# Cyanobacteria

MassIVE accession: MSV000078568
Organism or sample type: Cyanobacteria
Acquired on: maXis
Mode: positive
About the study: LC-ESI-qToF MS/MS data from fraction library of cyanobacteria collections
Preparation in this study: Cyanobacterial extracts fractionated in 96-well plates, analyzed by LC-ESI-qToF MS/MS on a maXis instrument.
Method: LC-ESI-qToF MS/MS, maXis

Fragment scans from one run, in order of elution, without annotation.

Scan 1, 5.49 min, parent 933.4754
478.2325 [100%], 479.2350 [36%], 480.2290 [34%], 481.2310 [9%], 478.1414 [2%]

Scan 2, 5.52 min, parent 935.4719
478.2324 [100%], 479.2341 [35%], 480.2269 [33%], 481.2296 [14%], 482.2382 [8%], 681.6973 [8%], 891.1439 [5%], 895.0697 [5%], 824.1188 [4%], 833.3323 [4%], 481.1846 [4%], 913.2516 [4%], 297.9849 [4%], 732.8435 [4%], 515.2911 [4%], 313.1635 [4%], 279.0644 [4%], 457.3474 [4%], 322.9818 [4%], 476.9588 [4%]

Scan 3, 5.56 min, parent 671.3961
671.3958 [100%], 599.3407 [14%], 363.2047 [9%], 200.9433 [8%], 669.3459 [8%], 582.4151 [8%], 527.4565 [8%], 135.0824 [8%], 357.1401 [8%], 480.1367 [8%], 383.2168 [8%], 144.0686 [7%], 241.0819 [7%], 617.2560 [7%], 648.6962 [7%], 218.1097 [7%], 342.1954 [7%], 545.9323 [7%], 565.7292 [7%], 207.1011 [7%], 226.9593 [7%], 454.4612 [7%]

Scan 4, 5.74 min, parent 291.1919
291.1933 [100%], 289.1772 [13%], 238.9790 [13%], 127.0780 [11%], 147.1163 [10%], 274.2309 [10%], 220.9315 [10%], 246.1238 [10%], 99.0914 [10%], 135.1131 [10%], 272.0795 [9%], 252.9813 [9%], 160.1341 [9%], 251.9819 [8%], 177.1227 [8%], 185.9935 [8%], 261.0991 [8%], 289.2272 [8%], 206.9694 [8%], 276.2022 [8%], 166.8653 [8%], 195.0955 [8%]

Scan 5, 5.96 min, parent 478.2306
478.2313 [100%], 388.0526 [8%], 446.2511 [6%], 303.1054 [6%], 399.7690 [5%], 340.2443 [5%], 369.1700 [5%], 93.0638 [5%], 140.0668 [5%], 319.1590 [5%], 359.8865 [5%], 429.5087 [5%], 445.2888 [5%], 289.0137 [5%], 271.0435 [5%], 268.1448 [5%], 420.0492 [5%], 476.2511 [5%], 165.0860 [4%], 279.1878 [4%], 288.0974 [4%], 437.3153 [4%]

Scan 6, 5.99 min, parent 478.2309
478.2317 [100%], 360.9062 [5%], 475.3270 [4%], 475.7857 [4%], 342.8592 [4%], 475.2784 [4%], 349.8973 [4%], 119.0834 [4%], 399.3347 [4%], 413.4378 [4%], 343.1541 [4%], 207.1184 [4%], 322.0452 [4%], 388.8876 [4%], 428.1438 [4%], 470.9573 [4%], 269.0643 [4%], 461.4084 [4%], 137.0187 [3%], 298.1734 [3%], 347.2478 [3%], 410.2307 [3%]

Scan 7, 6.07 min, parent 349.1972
349.1965 [100%], 320.8958 [6%], 293.1252 [4%], 246.1642 [4%], 304.0999 [4%], 151.0751 [4%], 249.1116 [4%], 305.8518 [4%], 332.4139 [4%], 230.1119 [4%], 235.0901 [4%], 111.0482 [3%], 309.2166 [3%], 325.9966 [3%], 331.2971 [3%], 347.1506 [3%], 235.1328 [3%], 289.1111 [3%], 264.8753 [3%], 167.0684 [3%], 251.1924 [3%], 288.8878 [3%]

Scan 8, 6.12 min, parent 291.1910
291.1921 [100%], 289.1785 [5%], 268.8912 [4%], 145.1050 [4%], 250.9813 [4%], 249.0144 [3%], 158.9625 [3%], 174.0239 [3%], 214.2191 [3%], 180.1073 [3%], 230.8978 [3%], 160.9487 [3%], 274.9037 [3%], 140.1043 [3%], 237.0874 [3%], 270.0675 [3%], 274.2243 [3%], 189.1285 [3%], 259.1794 [3%], 275.1975 [3%], 121.0966 [3%], 220.9316 [3%]

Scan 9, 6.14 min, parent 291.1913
291.1928 [100%], 191.1540 [6%], 209.9841 [5%], 275.1956 [5%], 209.0248 [5%], 225.1274 [5%], 249.9324 [5%], 181.0595 [5%], 229.9642 [4%], 272.9299 [4%], 289.2468 [4%], 269.9596 [4%], 125.0601 [4%], 289.1313 [4%], 218.7877 [4%], 160.0560 [4%], 214.0065 [4%], 241.9513 [4%], 217.0454 [4%], 220.9333 [4%], 235.1270 [4%], 243.9554 [4%]

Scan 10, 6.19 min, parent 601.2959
601.2983 [100%], 583.2877 [20%], 584.2932 [9%], 437.2697 [6%], 337.2439 [4%], 379.1752 [4%], 253.0693 [4%], 599.2567 [3%], 464.2381 [3%], 598.3630 [3%], 486.6797 [3%], 357.1990 [3%], 221.0873 [3%], 475.6862 [3%], 553.2635 [3%], 585.8362 [3%], 181.0891 [3%], 341.1294 [3%], 500.0396 [3%], 599.3785 [2%], 240.0511 [2%], 335.2146 [2%]

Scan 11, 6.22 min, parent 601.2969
601.2974 [100%], 583.2851 [21%], 463.2427 [8%], 379.1729 [6%], 584.2922 [4%], 437.2614 [4%], 253.0694 [3%], 464.2579 [3%], 551.2591 [3%], 331.1920 [3%], 585.2861 [2%], 259.1299 [2%], 474.2278 [2%], 289.1990 [2%], 371.1546 [2%], 438.2683 [2%], 254.0775 [2%], 333.1473 [2%], 522.8677 [2%], 295.0946 [2%], 397.8996 [2%], 486.3636 [2%]

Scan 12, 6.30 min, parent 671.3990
671.3973 [100%], 416.2594 [8%], 272.9175 [7%], 515.3098 [7%], 533.7796 [6%], 477.2414 [6%], 494.7924 [6%], 560.8076 [6%], 600.3586 [6%], 389.2568 [5%], 422.8845 [5%], 623.1851 [5%], 191.0825 [5%], 587.2435 [5%], 395.9414 [5%], 451.1539 [5%], 126.0258 [5%], 394.2639 [5%], 396.1513 [5%], 538.3926 [5%], 602.3544 [5%], 669.3734 [5%]

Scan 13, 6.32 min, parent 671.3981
671.3972 [100%], 515.3104 [15%], 397.2416 [9%], 128.9586 [8%], 387.1980 [8%], 182.0976 [7%], 215.1058 [7%], 546.8077 [7%], 284.8732 [7%], 288.1535 [6%], 600.3632 [6%], 254.9799 [6%], 279.1352 [6%], 327.2093 [6%], 359.0710 [6%], 553.0295 [6%], 377.2134 [6%], 506.7873 [6%], 526.8541 [6%], 668.5669 [6%], 289.1827 [6%], 313.1742 [6%]

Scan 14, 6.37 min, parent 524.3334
524.3334 [100%], 382.2342 [19%], 383.2398 [10%], 430.5028 [10%], 506.3210 [9%], 294.2273 [8%], 441.0981 [7%], 133.0063 [7%], 522.2601 [7%], 147.0850 [7%], 280.1261 [7%], 412.8836 [7%], 472.8252 [7%], 519.0162 [7%], 339.1654 [7%], 384.2361 [7%], 271.1612 [6%], 296.1320 [6%], 405.1310 [6%], 242.9183 [6%], 359.2293 [6%], 475.9509 [6%]

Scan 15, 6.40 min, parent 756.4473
756.4522 [100%], 256.1918 [22%], 195.9528 [15%], 204.1046 [15%], 352.1874 [15%], 754.3917 [14%], 634.3395 [13%], 700.9396 [13%], 647.7644 [13%], 564.3766 [12%], 242.1738 [11%], 422.2421 [11%], 288.1512 [11%], 637.2957 [11%], 616.8561 [11%], 668.7828 [11%], 507.2936 [11%], 226.9590 [10%], 584.4542 [10%], 619.8406 [10%], 670.7092 [10%], 702.2523 [10%]

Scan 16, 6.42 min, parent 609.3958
609.3940 [100%], 547.3936 [24%], 548.3918 [15%], 565.3989 [8%], 333.1992 [7%], 226.9528 [7%], 562.3773 [6%], 363.2500 [5%], 344.2864 [5%], 512.3936 [5%], 540.2637 [5%], 237.9644 [5%], 495.3539 [5%], 125.1333 [5%], 463.2608 [5%], 525.2324 [5%], 548.8610 [5%], 334.2116 [4%], 200.9545 [4%], 415.2563 [4%], 244.1323 [4%], 361.1552 [4%]

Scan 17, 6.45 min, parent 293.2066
293.2075 [100%], 291.1876 [15%], 237.0990 [7%], 180.1415 [7%], 266.1429 [7%], 232.1843 [6%], 278.9160 [6%], 179.0399 [6%], 203.9164 [6%], 180.9492 [6%], 211.0289 [6%], 178.1541 [5%], 129.1051 [5%], 163.1500 [5%], 209.9349 [5%], 246.9295 [5%], 267.9709 [5%], 275.9766 [5%], 239.9609 [5%], 275.1142 [5%], 149.9394 [5%], 172.9642 [5%]

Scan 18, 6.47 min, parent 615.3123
615.3137 [100%], 597.2950 [21%], 437.2651 [5%], 463.2370 [4%], 598.3019 [4%], 133.0841 [3%], 267.0760 [3%], 565.2726 [3%], 438.2691 [3%], 475.8067 [2%], 479.1876 [2%], 277.1454 [2%], 456.2617 [2%], 439.2373 [2%], 151.1117 [2%], 544.7930 [2%], 567.7283 [2%], 203.1414 [2%], 315.1826 [2%], 455.2776 [2%], 309.0309 [2%], 513.8318 [2%]

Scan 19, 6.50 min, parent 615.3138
615.3142 [100%], 597.3072 [14%], 598.3063 [5%], 463.2441 [4%], 437.2628 [3%], 393.1870 [3%], 599.3033 [3%], 267.0832 [2%], 565.2655 [2%], 438.2717 [2%], 213.1223 [1%], 464.2459 [1%], 566.2894 [1%], 355.1330 [1%], 394.1918 [1%], 508.2578 [1%], 432.2232 [1%], 455.2742 [1%], 375.1811 [1%], 597.3666 [1%], 417.3443 [1%], 465.2495 [1%]

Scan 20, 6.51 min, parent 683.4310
683.4343 [100%], 615.3292 [19%], 221.0404 [15%], 110.9791 [13%], 638.2897 [13%], 437.2617 [11%], 226.9508 [9%], 404.3300 [9%], 543.8002 [9%], 637.3052 [8%], 301.1883 [8%], 597.3196 [8%], 287.1350 [8%], 587.0312 [7%], 624.7958 [7%], 269.0970 [7%], 409.9001 [7%], 617.3900 [7%], 483.7682 [7%], 597.2941 [7%], 446.3514 [7%], 479.2396 [7%]

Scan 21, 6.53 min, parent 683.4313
683.4333 [100%], 615.3193 [10%], 597.3199 [5%], 638.3012 [5%], 637.3114 [4%], 486.8331 [4%], 641.0443 [4%], 273.1411 [4%], 431.2257 [4%], 437.2813 [4%], 676.8830 [4%], 678.1575 [4%], 651.1881 [4%], 255.1355 [4%], 555.8176 [4%], 605.2888 [4%], 564.7927 [3%], 305.1598 [3%], 439.3398 [3%], 561.7788 [3%], 352.8859 [3%], 355.2116 [3%]

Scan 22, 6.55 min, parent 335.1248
335.1245 [100%], 291.1207 [14%], 316.1368 [8%], 233.0999 [8%], 307.1369 [7%], 333.2100 [6%], 314.1784 [5%], 258.2764 [5%], 325.1486 [4%], 300.2086 [4%], 134.0665 [4%], 275.0422 [4%], 304.9058 [4%], 305.8623 [4%], 229.1167 [4%], 317.1500 [4%], 288.1542 [4%], 254.1126 [3%], 260.9253 [3%], 307.9615 [3%], 207.0781 [3%], 333.3383 [3%]

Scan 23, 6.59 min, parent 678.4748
678.4732 [100%], 226.9478 [46%], 133.0934 [37%], 411.2347 [36%], 273.1474 [34%], 613.0401 [34%], 612.0352 [33%], 478.2762 [32%], 634.2486 [31%], 292.8901 [30%], 460.7926 [30%], 526.7620 [29%], 257.1261 [28%], 291.2234 [27%], 439.0391 [27%], 577.8177 [27%], 469.0798 [26%], 676.3699 [26%], 192.9412 [26%], 486.7844 [26%], 490.1011 [26%], 675.7884 [26%]

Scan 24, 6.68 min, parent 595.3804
595.3818 [100%], 243.1198 [2%], 199.0884 [2%], 215.0880 [1%], 343.9323 [1%], 267.1902 [1%], 400.2339 [1%], 517.2579 [1%], 519.0475 [1%], 335.2069 [1%], 593.2768 [1%], 201.0742 [1%], 479.9319 [1%], 593.3667 [1%], 225.0974 [1%], 395.2522 [1%], 356.8827 [1%], 516.9049 [1%], 578.8470 [1%], 287.1404 [1%], 456.2027 [1%], 488.0765 [1%]

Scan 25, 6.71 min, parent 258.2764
258.2769 [100%], 256.2977 [25%], 207.1690 [11%], 162.9852 [8%], 188.9873 [7%], 211.1219 [7%], 219.0674 [7%], 219.1057 [7%], 169.0242 [7%], 197.9162 [7%], 201.0647 [7%], 107.0844 [6%], 218.9348 [6%], 239.0989 [6%], 243.1725 [6%], 189.0928 [6%], 179.9912 [6%], 189.1667 [6%], 80.0761 [6%], 219.1292 [6%], 158.9298 [6%], 188.0133 [6%]

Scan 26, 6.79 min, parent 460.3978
460.3986 [100%], 419.1799 [30%], 420.1888 [18%], 418.1812 [16%], 399.7475 [15%], 354.2061 [15%], 376.9050 [15%], 457.2694 [14%], 240.9146 [13%], 421.2313 [13%], 226.9192 [12%], 255.0235 [12%], 359.2132 [12%], 291.2229 [12%], 377.1919 [12%], 157.0831 [12%], 159.0701 [11%], 194.9338 [11%], 218.1311 [11%], 327.2120 [11%], 439.1176 [11%], 456.1975 [11%]

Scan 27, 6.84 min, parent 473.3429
473.3413 [100%], 301.2549 [16%], 325.9243 [12%], 453.1422 [12%], 224.9001 [10%], 242.1057 [10%], 409.3194 [10%], 307.1026 [10%], 163.1095 [9%], 414.2631 [9%], 372.2961 [9%], 452.1725 [9%], 207.1124 [9%], 443.2024 [9%], 167.0863 [8%], 115.0541 [8%], 305.1802 [8%], 395.0105 [8%], 406.7061 [8%], 121.0592 [8%], 363.2651 [8%], 430.9523 [8%]

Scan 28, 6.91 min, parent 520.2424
520.2440 [100%], 518.3659 [1%], 507.5014 [1%], 429.9618 [1%], 458.9745 [1%], 504.8933 [1%], 300.0838 [1%], 489.4825 [1%], 498.5048 [1%]

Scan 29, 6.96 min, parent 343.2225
343.2223 [100%], 341.2631 [31%], 341.2080 [15%], 325.6735 [10%], 245.9396 [9%], 263.1279 [9%], 199.1474 [8%], 307.2355 [8%], 209.1053 [8%], 106.0653 [7%], 269.1785 [7%], 273.1443 [7%], 321.3775 [7%], 131.0805 [7%], 134.9876 [7%], 141.0718 [7%], 313.9210 [7%], 243.1570 [7%], 282.9077 [7%], 158.0003 [7%], 203.1019 [7%], 340.2841 [7%]

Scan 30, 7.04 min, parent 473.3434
473.3438 [100%], 210.1141 [5%], 310.0578 [5%], 333.1625 [5%], 204.1360 [5%], 431.2716 [5%], 399.8603 [5%], 373.6962 [4%], 187.1113 [4%], 470.2971 [4%], 121.0989 [4%], 175.1128 [4%], 315.1958 [4%], 336.9479 [4%], 403.2824 [4%], 436.1794 [4%], 470.7806 [4%], 471.2471 [4%], 471.3811 [4%], 373.2039 [4%], 382.4464 [4%], 389.2256 [4%]
